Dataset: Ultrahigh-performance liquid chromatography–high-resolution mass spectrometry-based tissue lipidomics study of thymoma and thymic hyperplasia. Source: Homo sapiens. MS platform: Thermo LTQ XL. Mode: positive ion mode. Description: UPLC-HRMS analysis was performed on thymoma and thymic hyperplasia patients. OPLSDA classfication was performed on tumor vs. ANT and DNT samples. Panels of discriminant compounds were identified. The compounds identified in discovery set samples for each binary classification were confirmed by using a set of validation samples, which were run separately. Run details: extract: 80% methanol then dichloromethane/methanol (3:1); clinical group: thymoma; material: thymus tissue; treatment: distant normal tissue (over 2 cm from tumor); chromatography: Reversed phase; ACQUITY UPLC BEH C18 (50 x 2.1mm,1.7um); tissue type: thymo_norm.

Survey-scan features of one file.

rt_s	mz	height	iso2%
988	846.731	6.9e4	17
988	846.796	6.5e4	20
988	820.713	4.1e4	-
988	820.781	3.9e4	-
988	820.769	3.2e4	-
988	384.360	2.8e4	-
988	820.703	2.5e4	-
988	841.670	2.5e4	-
988	847.720	2.4e4	-
988	846.816	2.4e4	54
988	900.839	1.5e4	-
988	820.798	1.5e4	-
988	820.821	8.2e3	-
989	1142.366	1.2e4	102
989	847.837	1.1e4	-
989	830.709	7.0e3	-
989	816.658	6.1e3	-
990	1178.906	3.3e4	-
990	872.607	1.9e4	-
990	797.732	1.9e4	-
990	211.692	1.4e4	-
990	710.645	1.4e4	-
990	898.919	1.4e4	-
990	200.149	1.3e4	-
990	921.720	1.3e4	-
990	1187.051	1.2e4	-
990	872.976	1.2e4	-
990	104.115	1.0e4	-
990	431.378	9.8e3	-
990	205.188	9.4e3	-
990	894.757	8.8e3	-
990	211.943	7.3e3	-
991	898.817	7.3e4	41
991	851.710	7.1e4	25
991	1152.893	4.5e4	-
991	872.690	4.4e4	-
991	867.685	4.3e4	-
991	872.908	2.8e4	-
991	872.638	2.5e4	-
991	872.935	2.0e4	-
991	223.149	9.4e3	-
991	198.353	8.8e3	-
991	294.577	8.7e3	-
991	837.730	8.1e3	-
991	432.238	6.6e3	-
992	873.731	5.1e4	-
992	903.809	3.8e4	-
992	901.826	3.1e4	-
992	846.680	2.2e4	-
992	846.690	2.2e4	-
992	846.834	2.1e4	-
992	846.703	2.0e4	-
992	881.755	1.6e4	-
992	846.846	1.5e4	-
992	850.762	1.5e4	-
992	821.708	1.4e4	-
992	856.745	1.4e4	-
992	359.371	1.3e4	-
992	942.811	1.2e4	-
992	224.950	1.1e4	-
992	872.526	1.1e4	-
992	873.097	1.1e4	-
992	218.321	6.8e3	-
993	100.202	4.9e4	-
993	846.719	4.1e4	-
993	200.146	3.1e4	-
993	218.196	3.0e4	-
993	218.446	1.9e4	-
993	224.700	1.8e4	-
993	800.577	1.6e4	-
993	910.785	1.3e4	-
993	339.337	1.3e4	-
993	1043.837	9.9e3	-
993	360.363	9.3e3	-
993	241.548	8.8e3	-
993	524.660	8.5e3	-
993	103.093	8.3e3	-
993	200.096	7.4e3	-
993	549.452	6.4e3	-
993	198.274	4.2e4	-
993	429.415	2.4e4	-
993	338.334	1.7e4	-
993	273.494	1.6e4	-
993	974.818	1.0e4	-
993	299.306	6.5e3	-
993	200.139	6.0e3	-
994	898.739	3.9e4	-
994	872.673	3.4e4	-
994	899.835	3.2e4	-
994	929.826	2.5e4	-
994	873.831	2.1e4	-
994	338.327	1.7e4	-
994	195.123	7.1e3	-
994	927.739	5.9e3	-
995	920.717	4.7e4	-
995	783.726	3.6e4	-
995	1154.905	2.7e4	-
995	873.696	1.9e4	-
995	874.814	1.8e4	-
995	899.704	1.3e4	-
995	914.791	1.2e4	-
996	1128.892	4.5e4	38
996	916.795	1.4e4	-
996	1198.930	1.2e4	-
996	104.070	8.6e3	-
996	1136.903	8.4e3	-
996	882.758	6.3e3	-
997	102.981	3.6e4	-
997	872.887	1.4e4	-
997	384.309	6.8e3	-
997	275.278	6.8e3	-
998	872.734	4.8e4	-
998	890.807	9.5e3	-
998	384.375	6.0e3	-
999	1196.919	2.7e4	-
999	384.336	2.6e4	-
999	976.831	1.4e4	-
999	268.076	8.0e3	-
1000	782.723	6.5e4	-
1000	102.757	5.7e4	-
1000	914.815	4.5e4	23
1000	912.800	3.0e4	-
1000	1173.921	2.0e4	-
1000	979.850	1.3e4	-
1000	273.254	1.3e4	-
1000	121.125	1.1e4	-
1000	431.351	1.1e4	-
1000	940.830	1.1e4	-
1000	1146.903	9.5e3	-
1000	881.697	9.1e3	-
1000	839.710	9.0e3	-
1000	102.129	7.3e3	-
1000	429.385	6.4e3	-
1001	102.869	2.7e4	-
1001	945.728	1.4e4	-
1001	978.849	1.3e4	-
1001	485.467	1.2e4	-
1001	861.798	1.0e4	-
1002	865.726	1.8e4	-
1002	929.756	1.7e4	-
1002	384.371	1.1e4	-
1002	429.392	1.1e4	-
1002	891.740	8.6e3	-
1002	1172.919	2.0e4	-
1003	102.126	7.1e3	-
1003	709.515	6.7e3	-
1003	1174.922	6.6e3	-
1004	827.710	2.8e4	-
1004	843.685	1.5e4	-
1004	384.365	1.3e4	-
1005	200.143	2.8e4	-
1005	823.737	1.8e4	-
1005	848.867	1.3e4	-
1005	429.397	1.3e4	-
1005	848.898	1.3e4	-
1005	848.655	1.3e4	-
1005	900.657	1.2e4	-
1006	849.804	5.2e4	-
1006	874.646	3.0e4	-
1006	874.935	2.5e4	-
1006	874.586	2.4e4	-
1006	901.750	2.4e4	-
1006	875.918	2.2e4	-
1006	874.561	2.0e4	-
1006	1189.067	9.2e3	-
1006	103.093	7.7e3	-
1007	900.854	5.5e4	66
1007	901.857	3.5e4	-
1007	875.010	2.5e4	-
1007	944.826	2.1e4	-
1007	900.696	1.5e4	-
1007	874.528	1.3e4	-
1007	338.321	1.2e4	-
1007	205.692	6.2e3	-
1007	190.852	6.0e3	-
1008	901.777	6.7e4	-
1008	903.840	5.5e4	-
1008	854.729	3.5e4	-
1008	429.415	3.3e4	-
1008	901.719	2.2e4	-
1008	823.784	2.1e4	-
1008	879.813	2.0e4	-
1008	800.568	2.0e4	-
1008	966.172	1.9e4	-
1008	958.879	1.8e4	-
1008	221.060	1.5e4	-
1008	943.849	1.4e4	-
1008	315.488	1.4e4	-
1008	241.546	1.3e4	-
1008	942.822	1.2e4	-
1008	212.447	1.2e4	-
1008	339.336	1.2e4	-
1008	275.212	6.8e3	-
1009	1180.923	5.3e4	31
1009	218.700	5.0e4	-
1009	218.950	2.7e4	-
1009	225.203	2.6e4	-
1009	875.906	2.5e4	-
1009	931.841	2.1e4	-
1009	875.664	2.0e4	-
1009	918.811	2.0e4	-
1009	212.196	1.8e4	-
1009	874.569	1.7e4	-
1009	200.148	1.7e4	-
1009	225.454	1.7e4	-
1009	828.714	1.6e4	-
1009	875.130	1.6e4	-
1009	956.863	1.3e4	-
1009	198.353	1.3e4	-
1009	883.771	1.2e4	-
1009	857.762	1.1e4	-
1009	200.138	1.0e4	-
1009	283.839	9.8e3	-
1009	223.149	9.5e3	-
1009	221.916	9.5e3	-
1009	793.081	8.9e3	-
1009	882.351	8.8e3	-
1009	380.316	7.5e3	-
1009	137.046	7.2e3	-
1010	869.701	3.4e4	-
1010	848.838	2.8e4	-
1010	848.719	2.3e4	-
1010	874.992	2.3e4	-
1010	273.494	2.2e4	-
1010	848.689	2.1e4	-
1010	875.023	2.0e4	-
1010	338.328	1.8e4	-
1010	875.040	1.7e4	-
1010	875.080	1.7e4	-
1010	875.556	1.5e4	-
1010	218.825	1.4e4	-
1010	875.611	1.4e4	-
1010	874.460	1.4e4	-
1010	901.906	1.3e4	-
1010	384.324	1.2e4	-
1010	945.831	9.3e3	-
1010	603.506	7.8e3	-
1010	1142.291	7.3e3	-
1011	905.754	6.9e4	27
1011	853.726	6.0e4	-
1011	198.272	5.8e4	-
1011	200.145	3.8e4	-
1011	874.677	3.5e4	-
1011	874.606	2.4e4	-
1011	874.979	2.1e4	-
1011	800.573	2.0e4	-
1011	874.617	1.9e4	-
1011	618.351	1.3e4	-
1011	844.689	1.3e4	-
1011	601.429	1.3e4	-
1011	575.470	1.2e4	-
1011	1138.920	9.3e3	-
1011	1156.923	5.8e4	30
1011	900.720	3.2e4	-
1011	1130.907	2.8e4	-
1011	900.711	2.5e4	-
1011	198.192	1.3e4	-
1011	575.461	1.0e4	-
1011	265.196	9.8e3	-
1012	874.876	6.6e4	-
1012	900.894	3.4e4	-
1012	848.856	2.1e4	-
1012	103.205	2.0e4	-
1012	1045.854	1.4e4	-
1012	856.776	1.3e4	-
1012	919.815	9.0e3	-
1012	577.486	8.4e3	-
1013	874.912	2.7e4	-
1013	942.848	1.8e4	-
1013	601.478	1.4e4	-
1013	900.938	1.3e4	-
1013	121.119	1.1e4	-
1013	858.760	1.1e4	-
1013	931.770	8.4e3	-
1013	200.094	6.3e3	-
1014	928.856	2.4e4	-
1014	849.833	6.5e3	-
1015	1174.932	1.7e4	-
1015	900.864	1.5e4	-
1015	978.848	1.1e4	-
1016	900.845	3.1e4	-
1016	200.141	1.9e4	-
1016	384.364	1.2e4	-
1016	431.352	7.2e3	-
1016	444.423	6.0e3	-
1017	916.831	6.0e4	-
1017	914.815	4.6e4	-
1017	384.336	2.3e4	-
1017	429.391	9.6e3	-
1017	893.756	9.5e3	-
1017	839.793	8.9e3	-
1017	980.865	8.5e3	-
1017	256.264	6.1e3	-
1018	811.758	4.7e4	-
1018	384.334	2.4e4	-
1018	867.741	1.2e4	-
1018	429.423	7.4e3	-
1018	883.713	7.3e3	-
1018	473.395	6.7e3	-
1019	104.070	8.5e3	-
1019	180.102	6.7e3	-
1019	841.725	6.5e3	-
1020	384.356	3.2e4	-
1020	121.120	1.3e4	-
1022	903.776	2.7e4	-
1022	878.767	1.7e4	-
1022	200.142	1.7e4	-
1022	876.970	1.2e4	-
1022	603.501	1.0e4	-
1022	852.821	8.6e3	-
1022	1047.868	8.6e3	-
1023	100.650	4.7e4	-
1023	877.884	2.6e4	-
1023	903.892	1.8e4	-
1023	933.868	1.2e4	-
1023	769.693	1.0e4	-
1023	315.486	7.9e3	-
1023	100.112	6.5e3	-
1024	219.204	3.1e4	-
1024	878.775	2.3e4	-
1024	428.336	2.1e4	-
1024	225.707	1.8e4	-
1024	219.454	1.6e4	-
1024	903.918	1.0e4	-
1024	225.958	9.4e3	-
1024	212.700	8.5e3	-
1024	453.388	6.6e3	-
1025	923.744	5.2e4	-
1025	877.851	5.1e4	-
1025	855.741	4.4e4	17
1025	198.271	3.8e4	-
1025	200.146	2.8e4	-
1025	871.717	2.3e4	-
1025	966.169	1.6e4	-
1025	920.827	1.5e4	-
1025	577.436	1.0e4	-
1025	876.555	1.0e4	-
1025	200.150	8.6e3	-
1025	339.334	8.4e3	-
1025	877.182	8.3e3	-
1025	219.329	6.1e3	-
1026	905.857	3.9e4	-
1026	877.752	3.9e4	-
1026	876.891	3.7e4	-
1026	876.731	3.2e4	25
1026	103.429	2.8e4	-
1026	904.878	1.9e4	-
1026	933.854	1.6e4	-
1026	1158.939	1.4e4	-
1026	875.817	1.4e4	-
1026	876.613	1.4e4	-
1026	902.740	1.3e4	-
1026	946.843	1.3e4	-
1026	167.013	1.3e4	-
1026	877.044	1.1e4	-
1026	241.545	9.7e3	-
1026	1048.871	6.8e3	-
1026	103.540	6.2e3	-
1027	877.774	5.7e4	-
1027	902.864	4.8e4	-
1027	876.883	4.5e4	-
1027	850.828	2.9e4	-
1027	877.729	2.9e4	-
1027	876.910	2.5e4	-
1027	902.903	2.2e4	-
1027	904.798	2.2e4	-
1027	876.672	2.1e4	-
1027	902.749	2.0e4	-
1027	902.731	2.0e4	-
1027	904.867	2.0e4	-
1027	858.792	1.7e4	-
1027	850.858	1.3e4	-
1027	850.706	1.3e4	-
1027	876.988	1.3e4	-
1027	577.485	1.1e4	-
1027	384.324	1.0e4	-
1027	815.702	6.4e3	-
1028	902.762	3.7e4	-
1028	902.884	2.6e4	-
1028	956.864	2.0e4	-
1028	850.737	1.9e4	-
1028	859.794	1.8e4	-
1028	429.396	1.6e4	-
1028	877.910	1.4e4	-
1028	944.861	1.4e4	-
1028	850.870	1.0e4	-
1028	850.717	9.6e3	-
1028	832.776	8.8e3	-
1028	332.331	6.7e3	-
1029	299.306	8.3e3	-
1029	877.761	2.4e4	-
1029	385.342	1.0e4	-
1029	791.563	1.0e4	-
1030	874.829	1.0e4	-
1030	782.723	7.2e3	-
1031	945.865	1.0e4	-
1031	834.791	7.5e3	-
1032	916.831	4.2e4	-
1032	198.274	2.4e4	-
1032	756.669	1.1e4	-
